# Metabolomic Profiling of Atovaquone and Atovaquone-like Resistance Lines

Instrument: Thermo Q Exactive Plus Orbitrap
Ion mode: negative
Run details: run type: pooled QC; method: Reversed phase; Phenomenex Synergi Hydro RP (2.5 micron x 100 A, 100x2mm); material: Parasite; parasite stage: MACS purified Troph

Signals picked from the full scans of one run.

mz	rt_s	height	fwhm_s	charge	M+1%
584.381	876	6.1e5	5	1	26
453.213	876	5.1e5	5	1	23
446.349	876	3.2e5	7	1	24
239.090	876	2.6e5	10	1	18
337.164	876	1.9e5	6	-	-
219.124	876	9.9e4	18	-	-
237.074	876	1.5e5	6	-	-
386.255	876	1.2e5	18	-	-
159.083	878	1.9e5	6	-	-
159.124	878	1.8e5	9	-	-
398.061	878	1.2e5	7	-	-
316.213	879	2.0e5	12	-	-
368.242	879	1.5e5	6	-	-
171.012	879	1.2e5	6	-	-
343.297	879	9.8e4	25	-	-
198.114	879	3.6e5	45	1	13
327.179	879	3.3e5	7	1	15
141.092	879	3.3e5	57	-	-
231.087	879	1.8e5	10	-	-
356.147	879	1.4e5	8	-	-
196.134	879	1.3e5	11	-	-
186.077	879	1.1e5	12	-	-
384.239	880	1.0e5	12	-	-
403.282	881	2.5e5	10	1	21
313.183	881	1.6e5	6	-	-
143.108	882	4.4e5	9	-	-
191.090	882	2.7e5	7	-	-
344.208	882	1.8e5	8	-	-
303.076	882	1.3e5	6	-	-
294.170	882	1.2e5	9	-	-
313.163	882	1.1e5	5	-	-
213.075	882	1.1e5	7	-	-
291.181	882	5.4e5	5	1	15
224.129	882	2.9e5	9	1	12
389.266	882	1.9e5	6	1	27
670.329	882	1.4e5	7	2	71
279.148	882	1.1e5	8	-	-
188.101	882	1.1e5	13	-	-
143.071	883	3.9e5	8	-	-
264.137	883	3.3e5	9	1	15
251.111	883	3.0e5	8	-	-
189.094	883	2.3e5	7	-	-
250.115	883	1.5e5	8	-	-
259.166	883	1.4e5	8	-	-
285.255	883	1.1e5	9	-	-
238.072	883	2.5e5	5	-	-
226.070	883	1.9e5	8	-	-
230.140	884	2.1e5	12	-	-
683.166	885	1.6e5	6	-	-
111.082	885	6.7e5	17	1	9
242.213	885	2.7e5	10	1	19
344.183	886	1.8e5	8	-	-
402.250	886	1.6e5	16	-	-
357.084	886	1.5e5	3	-	-
585.384	887	1.2e5	7	-	-
258.098	887	5.6e5	6	1	12
225.113	887	5.1e5	8	1	14
133.014	887	4.2e5	8	-	-
357.225	887	2.6e5	4	1	16
341.080	887	2.1e5	7	2	21
254.067	887	1.7e5	6	-	-
484.255	887	1.3e5	7	-	-
297.187	887	1.1e5	7	-	-
379.137	888	1.9e5	10	-	-
493.094	888	1.7e5	7	2	39
402.185	888	1.2e5	8	-	-
371.171	888	1.1e5	9	-	-
584.381	889	3.7e5	8	-	-
387.166	889	2.1e5	7	-	-
901.404	889	1.5e5	6	1	53
485.239	889	1.0e5	9	-	-
395.111	889	7.5e5	9	-	-
595.276	889	6.9e5	6	1	31
655.297	889	6.3e5	5	1	30
512.323	889	5.8e5	8	-	-
602.265	889	4.6e5	6	-	-
455.229	889	3.8e5	8	1	31
163.061	889	3.1e5	6	-	-
464.614	889	3.0e5	6	2	39
287.125	889	2.9e5	5	-	-
123.009	889	2.8e5	7	-	-
179.472	889	2.7e5	7	-	-
632.095	889	2.0e5	7	1	31
171.103	889	1.9e5	21	-	-
188.093	889	1.8e5	12	-	-
191.092	889	1.7e5	30	-	-
306.077	889	1.5e5	25	-	-
203.093	889	1.5e5	22	-	-
453.624	889	1.5e5	5	2	48
495.223	889	1.4e5	7	-	-
621.272	889	1.3e5	5	-	-
529.124	889	1.0e5	7	-	-
515.144	889	1.0e5	9	-	-
401.182	890	5.4e5	8	-	-
315.544	890	2.2e5	6	2	28
485.097	890	1.8e5	4	-	-
421.162	890	1.6e5	6	1	26
399.166	890	1.5e5	6	-	-
473.239	890	5.9e5	5	1	23
144.067	890	5.3e5	10	-	-
305.551	890	2.3e5	7	2	28
615.282	890	1.2e5	6	-	-
369.189	891	3.5e5	5	1	16
396.115	891	1.2e5	9	-	-
654.077	891	1.0e5	6	-	-
357.034	891	9.6e4	7	-	-
536.236	891	2.3e5	6	1	27
513.326	891	1.6e5	9	-	-
553.091	891	9.8e4	9	-	-
217.072	892	2.4e5	14	-	-
487.218	892	1.9e5	5	1	27
233.103	892	1.0e5	32	-	-
453.213	893	3.2e5	10	1	22
125.061	893	1.4e5	10	-	-
538.266	893	1.3e5	5	-	-
468.224	893	5.8e5	4	1	24
189.077	893	4.6e5	16	-	-
457.208	893	3.1e5	5	1	20
328.250	893	1.9e5	10	-	-
258.207	893	1.1e5	10	-	-
390.286	893	1.0e5	7	-	-
240.124	894	2.4e5	9	1	12
180.034	894	2.1e5	7	-	-
498.087	894	1.3e5	8	2	57
168.103	894	3.6e5	9	-	-
169.051	894	1.8e5	9	-	-
203.092	894	1.4e5	3	-	-
230.176	895	2.5e5	10	1	14
290.198	895	2.1e5	9	1	20
137.024	895	4.9e5	6	1	8
196.025	895	4.5e5	6	1	11
431.192	895	1.1e5	8	-	-
204.109	895	9.6e4	8	-	-
202.108	896	2.9e5	12	-	-
142.124	896	2.9e5	10	-	-
261.134	896	1.9e5	6	-	-
266.153	896	1.7e5	9	-	-
272.223	896	1.2e5	8	-	-
282.207	896	1.1e5	9	-	-
503.959	897	6.9e5	5	1	10
487.964	897	1.4e5	5	-	-
525.941	897	9.6e4	4	-	-
402.011	897	5.0e5	6	1	10
197.082	897	1.1e5	18	-	-
240.485	898	3.2e5	5	-	-
479.178	898	1.5e5	5	-	-
117.019	898	1.2e5	20	-	-
203.093	898	2.3e5	7	-	-
289.010	898	2.2e5	4	-	-
175.036	898	1.5e5	13	-	-
802.102	898	1.5e5	6	1	29
133.014	899	6.2e5	13	-	-
129.056	899	4.4e5	13	-	-
323.131	899	4.0e5	9	1	15
538.627	899	4.0e5	3	2	42
354.984	899	3.8e5	6	-	-
602.265	899	2.1e5	3	-	-
200.129	899	1.7e5	12	-	-
137.061	899	1.7e5	9	-	-
399.323	899	1.7e5	8	1	28
381.558	899	1.5e5	5	2	45
523.168	899	1.4e5	4	-	-
397.060	899	1.3e5	4	-	-
438.081	899	1.3e5	5	2	37
388.541	899	1.2e5	4	-	-
199.097	899	1.1e5	13	-	-
387.120	899	1.0e5	3	-	-
125.023	899	1.0e5	7	-	-
154.051	900	3.5e5	6	-	-
337.035	900	2.5e5	6	-	-
655.297	900	1.2e5	9	-	-
322.004	900	1.0e5	3	-	-
163.061	900	6.8e5	5	-	-
395.102	900	6.3e5	12	1	17
396.994	900	3.8e5	5	-	-
344.136	900	3.4e5	12	-	-
179.472	900	2.4e5	10	-	-
142.087	900	1.3e5	10	-	-
645.014	900	1.2e5	5	-	-
198.955	900	1.2e5	5	-	-
258.098	901	4.6e5	6	1	14
130.944	901	4.2e5	17	-	-
191.020	901	4.0e5	31	-	-
585.076	901	3.7e5	7	-	-
354.975	901	3.3e5	5	-	-
116.929	901	2.9e5	23	-	-
283.926	901	1.7e5	6	-	-
579.185	901	1.5e5	6	2	50
353.030	901	1.2e5	6	-	-
731.942	901	1.1e5	6	-	-
747.937	901	5.8e5	5	1	17
264.996	901	4.1e5	7	-	-
118.992	901	4.1e5	5	-	-
362.929	901	2.2e5	9	-	-
232.119	901	1.8e5	9	-	-
264.912	901	1.4e5	9	-	-
267.959	901	1.3e5	9	-	-
294.962	901	1.1e5	7	-	-
196.134	901	1.0e5	19	-	-
362.920	902	6.9e5	10	-	-
115.921	902	3.6e5	40	-	-
278.967	902	3.0e5	9	-	-
115.076	902	3.0e5	7	-	-
534.197	902	2.6e5	7	1	20
184.986	902	2.4e5	16	-	-
290.948	902	2.0e5	11	-	-
362.603	902	1.3e5	5	2	48
264.339	902	1.2e5	9	2	30
461.124	902	9.8e4	6	-	-
387.130	902	6.4e5	12	-	-
133.014	902	4.7e5	29	-	-
136.964	902	1.6e5	8	-	-
571.079	902	1.6e5	9	1	26
158.925	902	1.4e5	4	-	-
732.121	902	1.3e5	6	-	-
362.147	902	1.0e5	10	-	-
241.280	903	6.2e5	9	-	-
818.853	903	2.5e5	4	1	17
483.223	903	1.9e5	6	1	35
325.126	903	1.4e5	12	-	-
926.022	903	1.2e5	5	-	-
796.871	904	6.7e5	5	1	15
563.094	904	5.1e5	8	1	24
205.072	904	1.4e5	9	-	-
869.960	904	1.0e5	6	-	-
173.082	904	5.1e5	2	-	-
175.061	904	4.5e5	3	-	-
176.936	904	3.6e5	9	-	-
363.143	904	3.1e5	12	-	-
314.234	904	2.4e5	8	-	-
982.085	904	2.1e5	5	1	30
716.126	904	1.9e5	6	-	-
167.978	904	1.5e5	9	-	-
638.031	904	1.4e5	6	-	-
148.964	904	1.3e5	10	-	-
349.890	904	1.0e5	8	-	-
213.964	905	2.3e5	6	-	-
181.014	905	1.8e5	5	-	-
264.873	905	1.6e5	4	-	-
660.063	905	1.1e5	5	-	-
153.103	905	2.3e5	10	-	-
654.904	905	2.2e5	6	-	-
250.121	905	1.3e5	14	-	-
388.133	905	1.1e5	13	-	-
542.297	906	6.8e5	5	1	34
175.061	906	4.8e5	3	-	-
140.072	906	2.2e5	8	-	-
335.116	906	1.0e5	12	-	-
303.192	906	4.3e5	9	1	15
390.048	906	4.1e5	6	2	26
547.733	906	3.0e5	7	2	50
264.909	906	2.1e5	6	-	-
165.041	906	2.1e5	6	-	-
225.062	906	2.0e5	6	-	-
202.072	906	1.5e5	17	-	-
364.877	906	1.4e5	11	-	-
392.930	906	1.4e5	4	-	-
264.897	906	1.3e5	3	-	-
213.077	906	1.1e5	13	-	-
286.166	907	2.3e5	8	-	-
878.073	907	1.6e5	5	-	-
240.977	908	5.4e5	7	2	15
934.135	908	4.0e5	5	1	27
770.903	908	2.0e5	5	-	-
164.035	908	1.7e5	7	-	-
288.975	908	1.5e5	5	-	-
409.559	908	1.2e5	5	-	-
191.092	908	1.1e5	3	-	-
504.943	908	6.6e5	5	-	-
157.050	908	3.1e5	12	-	-
787.943	908	2.9e5	5	1	19
966.930	908	2.1e5	4	1	26
580.929	908	1.8e5	5	-	-
129.092	909	3.6e5	7	-	-
371.538	909	3.1e5	7	2	28
469.208	909	2.4e5	6	1	24
158.922	909	2.2e5	4	-	-
199.061	909	1.7e5	9	-	-
543.965	909	1.1e5	7	-	-
279.148	909	1.0e5	16	-	-
784.150	909	1.9e5	7	1	37
400.945	910	7.3e5	6	1	8
442.017	910	4.1e5	9	1	12
793.930	910	1.1e5	4	-	-
989.957	910	7.1e5	6	1	26
508.976	910	1.6e5	8	-	-
418.955	910	1.5e5	8	-	-
324.919	910	1.2e5	17	-	-
513.448	910	1.1e5	6	-	-
523.987	911	1.7e5	8	-	-
199.969	911	1.1e5	7	-	-
272.161	912	2.2e5	5	1	12
238.072	912	1.9e5	7	-	-
239.059	912	1.0e5	7	-	-
173.082	913	6.8e5	15	-	-
238.892	913	3.1e5	7	-	-
401.561	913	1.9e5	8	2	35
176.936	913	9.7e4	5	-	-
252.491	913	7.4e5	9	-	-
287.198	913	1.4e5	24	1	17
214.108	914	1.7e5	12	-	-
778.460	914	1.2e5	7	-	-
138.092	914	9.8e4	19	-	-
158.923	915	4.4e5	10	-	-
524.961	915	4.4e5	9	-	-
603.956	915	4.3e5	13	-	-
195.150	915	2.4e5	12	1	14
282.148	915	2.1e5	10	-	-
200.093	915	1.7e5	12	-	-
525.462	915	1.1e5	8	-	-
401.016	915	2.2e5	6	-	-
357.276	915	1.1e5	31	-	-
450.152	915	1.1e5	7	1	22
184.098	916	4.0e5	12	1	11
987.978	916	1.2e5	7	1	35
532.443	916	1.6e5	13	-	-
506.103	916	1.6e5	10	-	-
505.876	916	1.3e5	6	-	-
505.871	917	1.6e5	10	-	-
291.156	917	1.1e5	9	-	-
174.113	917	6.8e5	13	1	9
242.140	918	5.1e5	16	1	13
158.923	919	2.3e5	7	-	-
349.106	920	2.0e5	8	1	17
252.091	920	1.7e5	8	-	-
241.085	920	1.0e5	6	-	-
199.098	920	4.6e5	8	1	11
313.129	920	3.1e5	8	-	-
528.236	920	1.5e5	7	2	61
181.087	920	1.2e5	11	-	-
618.921	920	1.0e5	16	-	-
373.151	922	3.7e5	8	1	22
198.114	922	6.2e5	10	1	11
411.396	922	1.5e5	19	-	-
203.093	922	1.4e5	10	-	-
590.927	922	1.2e5	17	-	-
254.067	923	5.8e5	6	1	12
415.354	923	1.9e5	18	1	24
187.061	924	3.9e5	7	1	10
289.166	924	2.4e5	20	1	16
113.097	924	2.1e5	8	-	-
266.213	924	1.7e5	9	1	20
212.166	924	1.5e5	11	-	-
511.975	924	1.1e5	13	-	-
153.015	925	1.9e5	11	-	-
228.124	925	1.8e5	11	-	-
222.150	925	1.6e5	15	-	-
152.019	925	1.4e5	11	-	-
314.234	925	1.0e5	11	-	-
392.264	928	4.9e5	6	1	15
391.267	928	2.1e5	7	-	-
205.105	928	2.0e5	10	-	-
350.252	928	1.1e5	4	-	-
515.406	928	1.2e5	7	-	-
169.048	929	4.0e5	10	1	8
650.621	929	1.9e5	11	2	54
290.197	929	2.9e5	13	1	18
203.110	929	2.1e5	6	-	-
215.056	929	1.2e5	5	-	-
154.087	929	1.2e5	8	-	-
119.032	929	1.1e5	4	-	-
265.127	929	1.1e5	7	-	-
151.020	929	1.0e5	10	-	-
170.082	930	5.3e5	19	-	-
191.073	930	2.8e5	3	-	-
163.039	930	2.0e5	4	-	-
125.097	930	1.4e5	10	-	-
194.030	930	1.4e5	3	-	-
161.043	930	1.2e5	4	-	-
195.027	930	1.2e5	3	-	-
155.002	930	9.9e4	15	-	-
162.043	930	9.9e4	4	-	-
260.187	931	3.4e5	18	1	12
224.129	931	2.6e5	10	-	-
276.199	931	2.1e5	5	1	16
298.239	931	1.9e5	9	1	19
348.257	931	1.6e5	5	1	17
254.140	931	1.5e5	8	-	-
276.182	931	1.5e5	5	-	-
203.129	931	1.5e5	10	-	-
229.164	931	1.4e5	15	-	-
231.124	931	1.4e5	4	-	-
240.124	931	1.4e5	15	-	-
259.166	931	1.3e5	8	-	-
256.156	931	1.3e5	20	-	-
316.213	931	1.3e5	24	-	-
205.050	931	1.1e5	3	-	-
199.061	931	1.0e5	4	-	-
221.139	931	1.0e5	14	-	-
300.254	931	5.6e5	9	1	15
401.339	931	2.4e5	22	-	-
271.166	931	1.7e5	7	-	-
318.246	931	1.3e5	8	-	-
289.093	931	1.0e5	8	-	-
549.952	932	1.4e5	17	-	-
272.114	934	5.9e5	9	1	13
723.194	934	9.6e4	14	1	30
512.323	935	2.2e5	7	1	28
554.370	935	1.1e5	5	1	34
584.381	935	3.1e5	6	1	35
